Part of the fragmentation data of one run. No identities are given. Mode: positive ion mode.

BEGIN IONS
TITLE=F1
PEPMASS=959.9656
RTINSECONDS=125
959.965 100
843.344 10
837.960 9
831.709 9
830.642 7
811.526 7
808.716 8
800.863 8
782.546 8
771.517 9
745.324 10
744.716 9
612.763 8
325.120 10
END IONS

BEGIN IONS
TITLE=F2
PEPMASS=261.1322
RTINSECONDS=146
261.130 100
259.155 10
259.114 13
241.953 8
218.978 8
212.956 15
185.046 10
181.082 10
179.968 9
178.949 23
173.056 9
161.968 10
158.098 9
95.055 9
END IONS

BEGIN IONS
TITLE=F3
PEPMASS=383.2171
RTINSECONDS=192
383.216 18
381.187 13
379.372 9
294.775 11
286.194 10
214.920 10
204.106 42
203.104 100
201.089 11
192.908 11
151.079 10
146.125 10
113.060 10
109.068 10
END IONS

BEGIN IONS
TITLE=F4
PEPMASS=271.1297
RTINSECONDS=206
271.129 100
255.093 6
248.176 7
232.100 6
204.841 6
199.038 6
195.109 8
192.953 6
187.003 6
173.121 6
171.184 8
155.103 6
135.008 10
51.899 6
END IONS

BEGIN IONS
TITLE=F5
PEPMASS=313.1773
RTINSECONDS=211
313.178 100
311.163 15
292.137 10
285.037 11
281.179 11
279.124 10
275.143 10
272.057 10
263.124 10
219.145 11
205.114 9
181.109 12
124.947 10
113.098 13
END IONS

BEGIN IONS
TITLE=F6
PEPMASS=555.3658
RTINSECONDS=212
553.111 7
490.232 7
451.248 6
442.104 6
354.927 6
325.188 5
319.137 5
290.180 15
289.177 100
288.167 8
287.162 23
196.976 6
151.071 6
109.133 6
END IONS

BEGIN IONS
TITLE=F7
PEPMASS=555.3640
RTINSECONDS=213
463.755 4
446.151 4
419.761 5
411.155 4
293.213 5
292.198 5
290.179 19
289.177 100
288.166 6
287.164 22
287.119 4
266.028 5
263.130 5
146.110 4
END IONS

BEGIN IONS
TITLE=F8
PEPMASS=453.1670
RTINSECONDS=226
453.167 100
451.241 6
433.725 4
381.142 5
376.351 4
356.053 4
323.243 4
288.924 4
247.170 4
239.095 4
221.079 5
217.866 4
215.098 4
203.048 4
END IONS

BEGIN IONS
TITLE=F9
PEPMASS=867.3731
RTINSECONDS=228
808.699 9
751.820 8
736.181 9
715.996 13
681.040 8
456.173 14
454.170 29
453.167 100
437.195 14
326.140 9
305.123 9
276.163 10
253.265 10
142.085 10
END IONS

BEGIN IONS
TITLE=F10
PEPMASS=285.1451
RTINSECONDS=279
285.147 100
283.215 10
258.886 6
249.035 8
247.120 7
244.938 6
242.930 6
207.920 7
203.181 7
198.928 7
171.113 7
136.121 7
113.129 7
96.084 6
END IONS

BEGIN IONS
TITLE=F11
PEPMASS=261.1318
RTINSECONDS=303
261.131 100
259.283 13
259.121 16
241.966 9
232.959 10
232.100 9
207.083 10
197.975 17
181.956 12
181.179 10
180.087 9
136.125 9
119.082 12
64.012 10
END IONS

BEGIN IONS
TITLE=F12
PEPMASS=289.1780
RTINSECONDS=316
289.177 100
287.161 23
287.127 10
273.220 15
271.020 11
266.908 10
265.946 11
219.080 9
215.139 10
211.078 12
207.149 9
193.091 12
122.096 9
96.940 10
END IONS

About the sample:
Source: Cyanobacteria
Mass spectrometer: maXis
Preparation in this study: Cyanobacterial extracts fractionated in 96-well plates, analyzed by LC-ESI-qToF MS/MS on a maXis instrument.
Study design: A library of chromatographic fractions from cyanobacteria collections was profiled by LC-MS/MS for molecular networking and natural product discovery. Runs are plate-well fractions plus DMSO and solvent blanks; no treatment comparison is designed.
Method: LC-ESI-qToF MS/MS, maXis
Study: Cyanobacteria
Repository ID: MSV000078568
